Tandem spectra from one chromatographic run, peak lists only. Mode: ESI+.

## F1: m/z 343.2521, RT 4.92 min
<mz_array>76.952 81.019 94.967 95.037 128.996 143.015 157.033 161.029 323.227 341.239</mz_array>
<intensity_array>51 27 100 32 34 43 33 31 68 58</intensity_array>

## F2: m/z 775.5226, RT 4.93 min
<mz_array>124.980 142.976 156.994 381.233 382.236 383.248 397.228 399.244 400.248 401.252</mz_array>
<intensity_array>21 21 16 25 6 18 15 100 22 6</intensity_array>

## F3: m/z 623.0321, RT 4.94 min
<mz_array>321.226 337.222 393.959 415.965 455.981 475.988 477.985 540.003 558.015 623.032</mz_array>
<intensity_array>20 18 14 11 13 18 25 76 30 100</intensity_array>

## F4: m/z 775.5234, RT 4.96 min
<mz_array>124.980 142.976 156.994 199.047 381.233 382.236 383.248 397.232 399.244 400.245</mz_array>
<intensity_array>22 25 15 9 25 8 12 12 100 28</intensity_array>

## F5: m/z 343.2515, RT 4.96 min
<mz_array>76.952 81.017 94.967 95.037 109.056 128.996 143.014 159.012 323.225 341.237</mz_array>
<intensity_array>74 30 100 47 25 35 57 31 62 70</intensity_array>

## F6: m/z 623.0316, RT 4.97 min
<mz_array>321.224 337.222 393.961 415.964 455.980 475.988 477.983 540.003 558.015 623.031</mz_array>
<intensity_array>19 17 16 10 11 13 24 69 29 100</intensity_array>

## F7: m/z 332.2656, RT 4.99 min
<mz_array>81.017 95.037 104.987 109.054 121.057 133.062 137.058 149.023 150.027 183.144</mz_array>
<intensity_array>42 36 26 20 18 19 19 100 18 20</intensity_array>

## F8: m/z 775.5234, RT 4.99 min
<mz_array>124.980 142.976 156.994 199.047 381.233 383.247 397.229 399.244 400.247 401.251</mz_array>
<intensity_array>20 25 12 7 22 13 14 100 27 8</intensity_array>

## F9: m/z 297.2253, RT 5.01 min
<mz_array>81.018 95.001 95.037 97.018 107.041 109.020 109.056 121.059 221.166 279.215</mz_array>
<intensity_array>51 100 95 24 31 33 46 29 39 37</intensity_array>

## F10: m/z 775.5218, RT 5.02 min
<mz_array>124.980 142.976 156.994 199.049 381.233 383.248 397.230 399.244 400.247 401.249</mz_array>
<intensity_array>22 31 14 7 23 12 18 100 29 8</intensity_array>

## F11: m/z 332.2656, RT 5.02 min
<mz_array>81.018 95.000 95.037 104.988 109.056 121.058 123.075 149.023 179.037 183.143</mz_array>
<intensity_array>21 35 59 22 25 24 20 100 19 22</intensity_array>

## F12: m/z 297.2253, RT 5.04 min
<mz_array>79.002 81.018 95.000 95.038 107.041 109.055 119.043 121.060 135.078 279.212</mz_array>
<intensity_array>31 48 90 100 41 87 29 37 31 40</intensity_array>

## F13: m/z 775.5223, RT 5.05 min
<mz_array>124.980 142.976 156.994 185.030 199.047 381.233 383.249 397.230 399.244 400.247</mz_array>
<intensity_array>23 30 19 8 11 22 12 13 100 32</intensity_array>

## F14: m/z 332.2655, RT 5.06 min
<mz_array>81.019 93.022 95.001 95.037 104.987 107.040 121.061 133.063 149.023 150.028</mz_array>
<intensity_array>17 15 30 30 21 19 13 13 100 16</intensity_array>

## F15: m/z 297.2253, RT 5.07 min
<mz_array>81.018 95.001 95.037 109.056 119.042 123.040 133.062 221.163 279.211 282.263</mz_array>
<intensity_array>35 100 74 43 23 22 24 48 22 45</intensity_array>

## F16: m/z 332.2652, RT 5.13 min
<mz_array>81.017 93.021 95.001 95.038 104.987 107.041 109.020 109.056 121.058 149.023</mz_array>
<intensity_array>37 19 31 56 23 15 26 41 20 100</intensity_array>

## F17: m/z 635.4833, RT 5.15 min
<mz_array>124.979 249.161 319.209 320.213 321.225 322.228 323.239 337.091 337.221 338.225</mz_array>
<intensity_array>8 13 98 23 100 18 9 16 44 9</intensity_array>

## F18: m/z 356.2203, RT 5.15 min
<mz_array>76.952 94.968 109.056 132.992 156.998 251.214 320.240 321.245 323.226 339.220</mz_array>
<intensity_array>11 34 11 20 11 13 100 11 25 29</intensity_array>

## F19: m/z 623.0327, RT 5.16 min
<mz_array>305.229 321.226 322.228 337.220 455.981 475.989 477.984 540.002 558.013 623.032</mz_array>
<intensity_array>12 28 11 12 13 15 33 75 20 100</intensity_array>

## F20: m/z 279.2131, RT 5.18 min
<mz_array>81.017 93.020 95.001 95.038 98.996 107.040 109.020 124.008 148.987 279.210</mz_array>
<intensity_array>14 9 16 16 34 13 16 11 100 17</intensity_array>

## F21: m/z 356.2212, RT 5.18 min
<mz_array>94.966 95.036 107.040 132.991 169.016 186.963 251.217 320.241 323.226 339.220</mz_array>
<intensity_array>11 13 12 34 11 11 10 100 21 27</intensity_array>

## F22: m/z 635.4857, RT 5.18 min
<mz_array>124.979 249.160 319.210 320.213 320.240 321.226 322.228 337.091 337.220 338.224</mz_array>
<intensity_array>12 13 100 22 13 98 20 19 42 11</intensity_array>

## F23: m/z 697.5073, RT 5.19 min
<mz_array>319.211 320.241 321.225 337.222 367.253 381.232 382.235 383.248 384.252 399.245</mz_array>
<intensity_array>44 37 64 42 47 100 33 84 19 26</intensity_array>

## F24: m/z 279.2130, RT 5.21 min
<mz_array>81.017 93.020 95.001 95.037 98.929 98.996 109.020 109.056 148.987 279.212</mz_array>
<intensity_array>14 8 15 16 10 52 13 14 100 41</intensity_array>

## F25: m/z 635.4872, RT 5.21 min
<mz_array>124.979 249.163 319.209 320.213 321.225 322.229 335.205 337.092 337.221 338.225</mz_array>
<intensity_array>8 12 100 20 98 21 11 15 41 8</intensity_array>

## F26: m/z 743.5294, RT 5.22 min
<mz_array>124.978 142.976 367.253 368.256 381.234 382.235 383.247 384.251 399.243 400.248</mz_array>
<intensity_array>11 16 100 32 52 16 49 16 53 12</intensity_array>

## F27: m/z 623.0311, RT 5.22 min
<mz_array>305.229 319.206 321.225 337.220 393.958 475.985 477.983 540.003 558.018 623.032</mz_array>
<intensity_array>15 13 40 16 12 15 25 77 28 100</intensity_array>

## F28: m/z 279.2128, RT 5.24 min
<mz_array>84.978 93.020 98.998 107.041 120.985 121.058 148.987 149.990 221.170 279.213</mz_array>
<intensity_array>13 16 14 16 9 11 100 11 10 39</intensity_array>

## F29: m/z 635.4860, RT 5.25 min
<mz_array>124.979 319.209 320.213 320.239 321.224 322.226 335.206 337.092 337.222 338.225</mz_array>
<intensity_array>12 100 29 16 68 13 10 19 42 10</intensity_array>

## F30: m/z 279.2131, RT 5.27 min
<mz_array>81.016 95.001 95.038 98.997 109.019 109.055 148.986 149.989 239.212 279.214</mz_array>
<intensity_array>9 14 26 15 8 11 100 8 8 42</intensity_array>

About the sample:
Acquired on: impact HD
Sample: run type: blank
Project: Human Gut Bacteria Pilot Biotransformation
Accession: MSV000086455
